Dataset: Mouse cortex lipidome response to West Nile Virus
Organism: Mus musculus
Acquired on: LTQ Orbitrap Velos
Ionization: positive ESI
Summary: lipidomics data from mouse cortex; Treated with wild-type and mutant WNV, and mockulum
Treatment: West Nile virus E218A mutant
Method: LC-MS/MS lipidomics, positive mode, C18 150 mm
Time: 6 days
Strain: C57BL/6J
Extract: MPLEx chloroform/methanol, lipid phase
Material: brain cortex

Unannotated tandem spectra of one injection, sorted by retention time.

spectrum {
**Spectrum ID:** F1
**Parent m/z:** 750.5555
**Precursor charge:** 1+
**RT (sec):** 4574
m/z;relative abundance
741.1587;10
733.6053;8
732.6718;57
731.8588;18
707.5559;14
705.3710;7
692.2686;14
690.6464;11
687.3362;6
686.2726;6
674.0023;8
663.6589;8
651.6189;9
609.6072;82
606.9503;6
605.4361;6
577.6412;7
493.4563;6
412.3149;6
390.3274;100
387.2953;25
386.3932;7
366.3528;14
365.2860;41
364.2953;48
361.2758;17
325.2903;8
183.9514;7
}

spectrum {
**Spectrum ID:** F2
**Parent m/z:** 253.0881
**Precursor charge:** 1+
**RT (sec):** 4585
m/z;relative abundance
236.0591;9
235.2416;86
225.1649;8
212.0478;3
210.9789;100
210.2697;6
207.1494;9
197.1534;5
195.0898;26
193.0056;59
189.1855;5
181.2156;5
179.1516;14
177.0708;22
176.1266;5
175.0767;16
171.0980;4
169.1221;7
165.1544;4
154.1231;4
151.1725;6
143.0674;4
141.0471;4
133.1748;6
121.0681;2
117.1184;3
109.0280;4
59.0807;19
}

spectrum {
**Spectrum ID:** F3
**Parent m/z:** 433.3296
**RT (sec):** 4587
m/z;relative abundance
322.9144;2
320.9180;4
212.9470;2
210.9495;26
208.9525;19
98.9840;100
}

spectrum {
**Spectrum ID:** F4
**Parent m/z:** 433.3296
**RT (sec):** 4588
m/z;relative abundance
416.3757;3
415.4505;6
373.4133;2
323.9085;3
322.9323;78
322.0233;5
320.9139;100
319.0092;10
289.2479;5
210.8936;13
208.9203;9
141.0975;2
99.0817;3
}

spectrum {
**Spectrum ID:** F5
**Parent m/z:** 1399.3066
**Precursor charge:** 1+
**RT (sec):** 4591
m/z;relative abundance
1384.1995;9
1383.5286;100
1382.9019;20
1381.7075;12
1365.6528;7
1351.0450;6
1313.2719;6
1301.4501;8
1232.4799;6
1227.2152;8
1164.6549;5
1147.8153;6
1097.6874;5
1092.9640;6
1022.2822;7
952.0909;4
941.0176;5
890.9299;9
819.0419;7
781.8248;7
624.5812;4
587.5345;5
577.5590;6
547.6069;9
541.5719;8
532.5969;5
449.3746;4
299.2670;4
}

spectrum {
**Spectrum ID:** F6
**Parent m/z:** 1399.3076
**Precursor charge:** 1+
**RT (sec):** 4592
m/z;relative abundance
1382.3972;37
1381.5920;47
1380.4370;37
1369.4149;38
1350.0527;30
1348.6731;62
1341.5330;50
1340.3466;20
1334.8397;17
1163.2313;44
1147.0691;67
947.9878;26
806.3708;100
735.6100;83
}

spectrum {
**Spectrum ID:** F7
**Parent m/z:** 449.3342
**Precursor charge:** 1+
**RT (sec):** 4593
m/z;relative abundance
441.1975;12
439.8460;10
432.3590;55
431.2860;100
408.1549;9
407.3055;14
405.3565;12
393.2690;22
389.4379;59
377.2234;13
373.4566;14
370.4083;10
368.3642;14
364.9174;17
353.2180;9
346.4018;10
308.3107;17
307.3528;22
292.0698;15
291.1745;44
290.2427;72
239.2046;14
233.1024;15
204.9808;11
185.0374;12
170.9684;10
141.1602;27
85.0887;16
}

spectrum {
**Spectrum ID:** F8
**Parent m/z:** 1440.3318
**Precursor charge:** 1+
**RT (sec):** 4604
m/z;relative abundance
1422.8572;85
1420.4902;27
1389.4917;58
1376.1710;61
1374.1407;85
1372.7184;24
1329.6466;97
1297.0409;47
1138.4592;21
967.6322;31
960.4731;36
817.6006;78
814.5858;33
781.7455;58
758.0278;100
742.4338;66
662.8067;11
605.6064;29
602.6237;65
}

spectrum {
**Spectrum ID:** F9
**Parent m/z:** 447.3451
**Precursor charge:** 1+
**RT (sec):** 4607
m/z;relative abundance
429.4335;12
387.6963;3
330.2273;3
307.2521;27
289.0574;100
167.0485;3
149.0389;7
141.0527;76
83.1007;2
}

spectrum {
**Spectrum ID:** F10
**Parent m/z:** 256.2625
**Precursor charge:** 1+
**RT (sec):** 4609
m/z;relative abundance
256.2663;100
239.0993;11
238.1140;27
228.0818;1
224.1232;1
222.1273;1
221.1428;2
220.1223;3
214.2234;7
212.1653;1
210.1569;2
200.1689;2
196.1248;2
186.1731;1
170.1395;1
168.1703;3
151.0295;1
144.0896;1
137.0952;2
124.9378;1
}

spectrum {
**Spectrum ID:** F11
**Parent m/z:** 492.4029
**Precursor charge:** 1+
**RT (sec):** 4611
m/z;relative abundance
483.3439;2
475.3793;7
474.5608;13
450.4865;2
447.4240;100
446.2260;3
434.2509;3
432.3209;5
325.2020;2
270.3233;3
}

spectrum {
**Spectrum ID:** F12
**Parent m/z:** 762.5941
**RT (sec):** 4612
m/z;relative abundance
745.7595;19
744.7039;15
743.5662;3
719.7017;4
704.6890;3
663.4474;5
621.6749;7
577.5244;7
446.3318;2
378.4131;3
186.0697;4
185.0806;7
183.9890;100
}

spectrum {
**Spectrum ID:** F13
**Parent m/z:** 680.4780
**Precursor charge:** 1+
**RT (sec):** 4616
m/z;relative abundance
672.0920;4
663.5636;41
662.4780;100
660.7975;4
651.6292;5
650.2303;6
644.5629;6
634.6420;6
624.4631;25
623.4644;7
622.5157;5
621.7013;4
620.4984;14
619.5970;7
608.6514;6
603.4734;5
577.7581;4
569.3311;4
568.3745;6
547.4681;6
536.2951;5
506.5629;6
503.6725;6
423.4435;4
341.2410;5
313.3136;4
287.2688;5
285.1956;4
}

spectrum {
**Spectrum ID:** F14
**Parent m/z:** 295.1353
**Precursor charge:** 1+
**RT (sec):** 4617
m/z;relative abundance
278.1926;25
277.2585;100
267.1513;6
259.9590;3
259.2064;7
253.0228;3
251.1324;5
249.0572;6
242.0519;3
239.2971;5
237.1435;18
235.1919;18
226.2478;3
221.1361;3
219.1685;3
211.0444;3
210.1373;4
207.1348;7
197.1968;3
193.1384;3
177.1749;4
169.1663;5
157.0000;3
137.0611;4
135.0912;4
125.0779;3
111.0996;3
109.0861;3
}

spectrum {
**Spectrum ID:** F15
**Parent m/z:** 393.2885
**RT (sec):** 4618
m/z;relative abundance
376.2679;16
375.4113;100
365.2719;20
357.2917;6
351.3074;7
349.1077;6
335.2500;10
333.2850;29
332.2361;5
331.3549;6
329.2608;5
327.3505;15
321.3484;6
315.3331;13
305.1990;13
282.9446;8
281.2927;22
279.1361;5
263.2844;18
249.2646;8
239.2241;17
195.1949;6
183.2233;10
179.0795;8
155.0741;21
150.1282;35
149.0933;15
141.0560;5
}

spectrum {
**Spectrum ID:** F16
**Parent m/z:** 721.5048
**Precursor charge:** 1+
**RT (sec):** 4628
m/z;relative abundance
705.5698;44
704.6938;74
703.7999;100
702.7169;49
687.5082;25
685.6792;28
675.7452;21
663.7461;82
661.6857;95
660.7352;38
647.8240;24
645.3142;21
636.3240;28
627.5552;27
623.7062;34
617.3271;29
594.5348;26
589.6867;48
580.5925;26
575.6819;23
533.6885;47
477.2610;24
417.4184;21
405.2723;26
401.2358;23
397.2318;23
387.1776;22
184.1568;59
}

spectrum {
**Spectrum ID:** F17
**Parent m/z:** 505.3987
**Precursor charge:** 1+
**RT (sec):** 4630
m/z;relative abundance
489.2010;9
488.3646;21
487.4822;100
478.3771;20
470.3191;5
469.5466;9
461.4573;13
459.4416;9
448.1585;4
447.4285;26
446.4468;13
445.3855;21
443.4046;5
433.3497;4
429.4656;6
428.4164;6
420.2047;7
418.1439;7
417.2064;11
406.3367;6
388.7784;6
372.4311;5
347.3724;6
341.2086;9
311.1371;5
283.2302;5
223.1128;4
221.1509;4
}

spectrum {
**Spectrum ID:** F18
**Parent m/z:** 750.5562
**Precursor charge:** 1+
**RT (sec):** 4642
m/z;relative abundance
742.5216;7
733.7950;32
732.7760;44
731.7889;16
714.6825;6
707.7289;22
705.5594;12
704.6498;7
697.0090;5
691.6815;5
690.3616;12
688.7993;6
665.5452;6
661.7214;5
652.6018;8
627.7040;6
609.6162;59
508.3006;5
472.9799;5
390.2845;100
387.2973;17
386.3578;7
385.3143;14
366.2996;13
365.2991;30
364.3438;36
361.3134;16
266.2601;5
}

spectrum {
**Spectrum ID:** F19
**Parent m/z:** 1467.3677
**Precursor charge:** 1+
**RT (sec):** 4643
m/z;relative abundance
1452.2999;28
1451.5428;100
1450.4094;20
1432.2871;40
1426.3346;11
1412.8971;11
1404.6318;26
1326.5316;10
1301.4355;26
1288.7568;12
1231.2811;10
1227.3260;21
1214.1937;11
1191.2479;14
1184.3319;11
1122.4065;17
1095.1989;12
1026.2327;12
955.0294;12
877.2495;16
803.8225;11
734.5724;14
668.5975;10
577.5673;10
543.8479;20
473.5656;18
471.4223;10
409.3050;10
}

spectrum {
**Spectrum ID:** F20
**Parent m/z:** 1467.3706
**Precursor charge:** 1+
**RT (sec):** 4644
m/z;relative abundance
1450.9537;27
1450.0594;42
1434.1849;31
1431.8047;54
1430.5596;86
1425.8375;46
1415.9348;62
1414.6238;100
1410.5210;57
1397.0741;39
1392.5482;51
1389.1462;30
1353.4554;38
1294.3276;28
1203.6298;25
1184.3998;39
1104.3285;34
1090.0610;32
985.9707;31
877.6475;36
871.1454;31
863.4569;29
817.6364;66
815.6899;39
809.9781;28
667.6866;34
625.3474;47
590.6003;35
}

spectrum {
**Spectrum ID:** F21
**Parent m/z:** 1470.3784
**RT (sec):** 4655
m/z;relative abundance
1455.0767;55
1453.3890;100
1451.7375;35
1441.6919;35
1412.5363;26
1410.0837;71
1409.3098;40
1408.4225;27
1399.7310;34
1348.3409;75
1345.6473;33
1334.1627;35
1328.6007;48
1186.9773;34
1079.2051;40
988.1154;54
921.9429;53
894.2811;96
855.4186;45
850.9541;31
748.4106;23
735.7505;38
645.3591;39
599.6715;34
586.6075;42
546.3463;41
533.4510;49
385.8050;36
}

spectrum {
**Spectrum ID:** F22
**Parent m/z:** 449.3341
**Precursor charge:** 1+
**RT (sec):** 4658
m/z;relative abundance
432.3102;29
431.3796;100
430.4287;11
407.2375;11
401.4486;13
392.3356;14
391.2271;20
389.3078;18
388.0270;13
387.1674;11
386.3360;7
375.3429;8
363.9370;9
346.8100;15
332.1139;11
319.3362;7
309.3582;13
308.2502;11
307.2822;9
305.2597;14
291.2213;43
290.3354;39
289.1837;18
261.2085;12
233.0931;7
179.0666;9
142.0868;9
141.1254;44
}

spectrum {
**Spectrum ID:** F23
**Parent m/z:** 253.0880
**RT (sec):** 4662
m/z;relative abundance
235.2552;87
225.2375;9
218.0292;5
217.2336;20
210.9840;100
209.0001;2
207.2242;11
197.1347;12
196.0129;6
195.0657;25
192.9883;41
183.1328;2
179.1581;4
177.1166;11
175.0658;9
169.0281;7
165.1327;7
153.0924;2
151.1434;12
139.1309;19
137.1541;5
127.0730;3
123.0704;10
109.1150;6
105.0507;3
}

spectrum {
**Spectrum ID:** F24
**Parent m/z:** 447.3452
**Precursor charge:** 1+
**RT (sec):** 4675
m/z;relative abundance
430.3993;2
429.3390;11
387.3608;5
307.2513;33
289.1440;100
286.8991;2
148.9986;7
141.1658;67
}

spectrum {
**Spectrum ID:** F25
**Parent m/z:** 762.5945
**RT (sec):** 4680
m/z;relative abundance
745.5530;13
744.5732;10
727.8385;2
719.4899;4
702.5088;3
677.3412;4
664.3845;2
663.4698;7
621.5613;7
577.5671;7
378.1559;5
184.9676;6
183.9786;100
}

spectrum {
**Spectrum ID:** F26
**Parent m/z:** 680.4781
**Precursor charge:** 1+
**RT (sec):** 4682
m/z;relative abundance
663.4435;41
662.5700;100
634.5097;6
624.4960;47
623.4158;6
622.3779;16
620.4042;17
608.6215;7
606.2440;6
596.4026;6
595.2378;34
576.4250;10
572.1964;7
568.5154;15
561.5239;8
535.0022;7
530.6739;7
521.2050;5
520.4948;11
505.5615;9
473.3008;6
464.6981;8
424.3136;8
392.2057;5
391.1818;12
325.2827;9
314.2852;7
311.1704;5
}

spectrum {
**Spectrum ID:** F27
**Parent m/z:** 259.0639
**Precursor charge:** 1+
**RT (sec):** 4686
m/z;relative abundance
242.1353;22
241.1762;100
240.2234;32
231.1636;26
227.1622;13
224.1812;14
218.0104;5
217.1444;44
215.1296;18
213.1922;16
201.0668;30
199.9736;18
199.0979;49
196.0062;6
192.1739;11
184.1204;18
175.1205;16
169.1675;19
165.0696;10
161.1658;20
159.0944;31
154.9744;7
150.1748;5
135.1694;8
123.0789;7
97.0950;5
95.0847;5
90.0712;6
}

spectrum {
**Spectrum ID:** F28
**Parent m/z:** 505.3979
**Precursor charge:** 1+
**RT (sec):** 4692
m/z;relative abundance
497.2086;34
496.2205;13
488.3437;30
487.4466;100
478.1508;20
470.1750;6
469.4560;11
461.3194;10
460.1114;8
459.4674;29
447.2340;22
445.4099;33
429.1431;10
421.0203;11
417.8770;8
417.1349;20
411.2543;7
391.2359;10
373.1981;15
364.3795;15
357.3335;9
351.3258;6
349.3638;9
321.2758;7
297.1351;6
275.1834;6
185.0094;6
174.1469;9
}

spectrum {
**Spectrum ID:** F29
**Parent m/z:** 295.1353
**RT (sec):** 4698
m/z;relative abundance
278.1485;25
277.1532;100
267.1914;5
263.1911;2
259.2471;8
253.1879;9
250.2215;2
249.3156;17
239.1006;3
237.0606;8
235.0940;7
233.1610;3
221.1194;6
211.1324;2
207.1057;10
197.2243;2
193.1620;4
185.1350;3
179.1390;4
176.9564;4
169.0892;4
165.1992;3
153.0713;4
149.0871;2
139.0419;3
137.1020;6
123.1007;4
111.0945;2
}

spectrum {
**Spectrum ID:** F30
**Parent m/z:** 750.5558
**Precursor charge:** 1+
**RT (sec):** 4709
m/z;relative abundance
732.7596;31
731.7170;6
723.2236;8
707.5596;50
705.5988;21
704.7175;9
692.8993;6
691.9525;21
689.8092;7
665.4126;18
662.6195;7
652.6228;7
651.4749;7
634.2573;7
614.2657;6
609.6487;100
606.4985;7
575.5414;6
463.1171;9
429.5265;6
424.2347;6
390.2975;84
387.2817;12
386.2917;9
366.3976;15
365.3210;29
364.2598;31
361.4126;19
}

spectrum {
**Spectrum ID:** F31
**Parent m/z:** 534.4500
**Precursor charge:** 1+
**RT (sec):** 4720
m/z;relative abundance
534.4578;90
525.5163;25
517.5018;59
516.3913;100
507.0274;11
503.3742;7
499.5217;9
498.8268;15
490.5404;10
489.3885;24
488.4462;7
481.3943;14
476.2574;12
475.4123;13
474.3920;27
452.5257;9
449.3037;9
447.2572;8
446.2098;8
439.3653;7
403.3189;9
345.1870;9
335.1569;7
329.1415;10
294.1039;7
279.1612;8
195.1324;8
181.1140;7
}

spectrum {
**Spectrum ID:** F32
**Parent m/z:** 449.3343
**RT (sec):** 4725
m/z;relative abundance
398.0050;55
274.9646;57
271.1496;58
227.0505;62
157.0142;56
150.0259;92
149.0217;100
95.0857;65
90.9715;65
}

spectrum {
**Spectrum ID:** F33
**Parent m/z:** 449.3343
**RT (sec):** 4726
m/z;relative abundance
441.0755;10
433.2170;11
432.3117;13
431.3738;100
413.3972;10
404.3334;10
403.3305;21
391.3090;14
389.1310;32
376.1765;5
375.1636;7
365.0406;9
364.2091;6
361.1013;6
346.9507;15
308.2386;15
307.3246;5
305.7136;5
304.2448;5
291.1391;13
290.2433;39
289.1176;9
211.1916;5
150.1744;5
143.1775;8
142.1046;17
99.1282;7
86.0562;6
}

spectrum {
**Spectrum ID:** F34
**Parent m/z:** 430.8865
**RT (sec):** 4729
m/z;relative abundance
413.4507;5
412.2614;3
320.9030;100
318.9606;51
311.3080;5
210.9370;6
208.9309;10
}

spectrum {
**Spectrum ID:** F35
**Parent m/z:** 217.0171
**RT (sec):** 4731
m/z;relative abundance
200.2052;14
198.9965;57
189.1439;21
181.0934;12
175.1016;4
173.0800;45
171.0756;6
157.9500;24
157.0782;100
155.1242;21
137.1736;4
132.9537;3
115.1270;4
}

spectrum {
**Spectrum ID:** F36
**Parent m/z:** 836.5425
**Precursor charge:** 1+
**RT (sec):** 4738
m/z;relative abundance
818.9917;6
793.7302;9
777.9019;18
776.7322;8
775.9763;3
756.5232;2
751.6158;5
749.6102;2
748.6967;3
747.6376;4
712.6288;3
695.8142;4
655.1411;2
653.5912;3
651.5862;100
577.3322;5
568.3832;5
552.1759;10
531.1980;3
530.3405;4
517.5800;2
508.4272;6
478.3124;4
443.5282;6
432.1847;2
373.3018;3
281.3184;4
184.0215;5
}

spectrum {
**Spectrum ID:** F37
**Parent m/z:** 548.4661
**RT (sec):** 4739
m/z;relative abundance
540.0437;30
532.1230;16
531.3685;52
530.5140;100
529.4407;5
518.6162;6
513.5315;7
512.6743;5
504.5246;5
503.3673;7
491.0740;10
490.3275;10
489.2466;9
488.4389;19
482.6679;5
475.5510;35
474.8985;17
471.3144;5
463.0419;7
450.5473;6
436.3266;7
431.2555;6
418.4050;7
401.0617;5
341.3134;26
306.0512;6
305.2055;14
264.3103;38
}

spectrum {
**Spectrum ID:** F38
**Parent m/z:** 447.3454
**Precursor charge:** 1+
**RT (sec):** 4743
m/z;relative abundance
429.3781;8
419.2808;2
389.2921;2
307.1654;21
289.1086;100
287.8562;2
275.1870;2
148.9884;7
141.0670;54
99.0595;12
}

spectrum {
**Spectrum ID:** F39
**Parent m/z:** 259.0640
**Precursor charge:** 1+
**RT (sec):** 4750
m/z;relative abundance
242.0365;23
241.1881;100
240.2583;11
223.1798;5
218.9373;5
216.9022;59
215.0443;7
213.2334;11
199.0194;41
197.0384;17
187.2100;6
184.1821;7
175.0578;20
174.0443;8
156.9047;6
151.1831;11
148.8777;11
134.9425;5
121.0974;10
85.1040;5
}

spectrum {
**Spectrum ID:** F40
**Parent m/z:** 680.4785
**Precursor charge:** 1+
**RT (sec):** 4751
m/z;relative abundance
671.5364;16
663.6816;47
662.7188;100
661.8351;14
645.6166;8
644.2333;22
638.5252;8
624.5326;54
620.5320;43
607.2640;9
606.4166;8
598.2935;10
595.3517;37
593.4257;10
592.5289;13
566.4974;10
565.7859;7
562.4063;12
512.2418;12
493.5065;9
492.5317;9
479.5857;7
437.2928;9
423.4252;14
396.4648;9
325.2993;8
198.1760;7
193.1205;8
}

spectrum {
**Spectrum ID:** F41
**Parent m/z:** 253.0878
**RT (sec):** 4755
m/z;relative abundance
236.2366;9
235.2328;100
217.1733;9
211.0344;46
209.1539;3
197.2115;7
193.0535;12
181.0392;3
179.1115;5
167.1986;5
165.1911;7
163.1226;8
161.1238;2
153.1295;2
151.0635;9
137.0577;5
125.0982;3
123.1616;5
119.0760;3
}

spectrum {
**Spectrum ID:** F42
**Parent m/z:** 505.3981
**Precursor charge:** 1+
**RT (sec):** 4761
m/z;relative abundance
488.4333;33
487.4530;100
478.3882;10
469.4709;13
463.3987;7
460.4937;8
449.3266;6
447.2176;23
445.2950;25
431.3431;5
429.5115;9
427.2740;5
421.0270;7
417.2400;9
411.3710;6
357.3699;7
354.0030;4
297.1463;4
293.2842;5
285.1421;4
283.0234;5
280.3450;4
279.3498;5
269.2215;6
253.1600;5
245.2788;5
223.0760;5
207.0863;5
}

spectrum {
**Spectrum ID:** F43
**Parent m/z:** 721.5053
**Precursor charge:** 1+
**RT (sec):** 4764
m/z;relative abundance
703.6453;96
702.7871;40
690.8268;14
685.5366;13
680.1284;14
661.5852;100
646.8862;28
637.5843;13
636.3951;30
633.5077;22
623.6118;28
622.3524;10
619.5206;16
606.7921;19
595.5656;18
591.2943;22
580.7021;38
549.8623;11
515.2495;11
503.5273;13
463.3062;13
437.1844;13
433.4846;14
399.4080;10
377.3267;12
351.2237;14
311.3752;16
184.1075;18
}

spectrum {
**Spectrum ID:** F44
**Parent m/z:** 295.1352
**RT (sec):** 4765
m/z;relative abundance
278.0547;14
277.1351;100
263.2051;5
259.2051;12
253.1501;7
251.1990;4
249.1401;11
248.0450;3
245.1768;3
239.1445;8
238.2658;3
237.2192;6
235.1750;13
233.1805;2
227.2136;5
223.1978;4
221.1146;6
219.2151;3
209.0393;4
207.1187;10
198.1159;2
195.2205;5
179.0975;11
177.1319;5
157.1096;4
137.0987;4
125.0306;3
123.0708;9
}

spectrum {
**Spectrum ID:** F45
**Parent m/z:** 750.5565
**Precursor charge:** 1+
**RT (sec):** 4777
m/z;relative abundance
741.6294;7
733.4524;10
732.4214;49
713.5883;6
707.6727;39
692.6061;16
690.6079;9
689.8622;9
676.5808;10
665.3613;16
652.6475;8
651.5486;13
617.5076;9
614.3555;10
609.5538;100
604.5344;6
574.6171;8
564.2184;6
505.4513;6
446.4071;6
390.3306;97
387.3829;23
386.4137;6
385.3952;13
366.2401;11
365.3292;35
364.2792;43
361.3207;29
}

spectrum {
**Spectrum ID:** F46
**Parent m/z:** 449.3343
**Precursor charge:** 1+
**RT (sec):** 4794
m/z;relative abundance
440.8694;7
433.3259;13
432.4091;35
431.5235;100
422.3187;5
413.3408;8
408.2484;8
407.3970;11
406.1134;12
405.3051;7
393.2747;17
391.4669;17
390.2925;8
389.2791;35
364.9263;9
361.3826;5
346.9631;8
336.3972;6
319.2761;7
307.2597;5
305.3334;6
291.2009;17
290.2347;16
289.1665;6
239.2981;14
237.1419;6
142.1503;11
141.1532;17
}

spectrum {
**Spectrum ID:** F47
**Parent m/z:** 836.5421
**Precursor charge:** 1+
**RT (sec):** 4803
m/z;relative abundance
793.4693;14
749.5037;19
744.4507;7
716.0532;7
651.5345;16
588.5443;7
559.1275;7
552.2438;19
512.1216;7
508.2680;10
487.2222;19
432.8888;7
432.1197;9
428.5226;7
373.2109;25
311.6964;7
246.8144;8
241.2503;8
207.9965;13
185.9899;13
185.0760;13
184.0729;100
167.9789;24
127.1643;8
119.1348;7
98.1091;7
}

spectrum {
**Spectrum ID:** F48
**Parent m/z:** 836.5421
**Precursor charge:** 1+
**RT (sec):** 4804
m/z;relative abundance
824.2112;5
818.0865;12
799.0138;6
795.2806;7
793.5558;11
777.7561;27
765.5157;6
749.6998;11
739.8621;4
739.0599;6
721.7311;5
716.7322;9
712.6228;5
695.2860;8
651.6700;100
629.6492;5
581.3958;7
580.4656;12
552.3770;7
530.5571;7
526.5801;4
519.5568;5
508.1447;6
461.4021;4
358.1870;7
292.9757;6
263.2806;5
207.9364;5
}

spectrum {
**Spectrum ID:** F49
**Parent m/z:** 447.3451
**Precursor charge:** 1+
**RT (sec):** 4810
m/z;relative abundance
431.1005;2
430.3118;13
429.4985;15
428.7508;3
417.0920;3
389.1364;4
387.2002;6
373.2984;4
362.9812;3
362.0698;3
359.3303;3
307.1826;43
304.3056;2
289.0390;100
283.0865;3
149.0462;4
141.1708;56
123.0594;3
}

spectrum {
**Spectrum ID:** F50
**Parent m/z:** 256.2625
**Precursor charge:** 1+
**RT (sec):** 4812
m/z;relative abundance
239.0001;14
238.1986;100
228.0670;12
226.2448;4
220.1580;18
214.0878;6
213.1301;3
210.1772;20
203.2008;6
198.2178;11
197.0720;4
196.0681;25
185.0808;7
173.1700;7
171.2160;3
164.0785;6
154.0279;7
139.0969;5
138.0861;3
137.1427;5
124.1638;9
117.1467;4
116.0238;11
}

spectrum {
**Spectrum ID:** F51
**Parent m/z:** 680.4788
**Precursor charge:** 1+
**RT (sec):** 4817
m/z;relative abundance
663.6915;48
662.6492;100
661.8539;9
651.4753;8
644.4463;10
636.5977;12
635.7766;21
625.1699;13
624.4742;55
623.3418;13
622.3986;24
621.1348;24
620.3278;34
608.1982;15
606.3201;21
595.3844;59
580.3082;11
565.4160;10
560.6134;12
534.1083;14
528.6472;12
506.5911;13
479.3242;15
459.3704;9
424.1155;16
316.3051;12
311.2443;16
180.9198;16
}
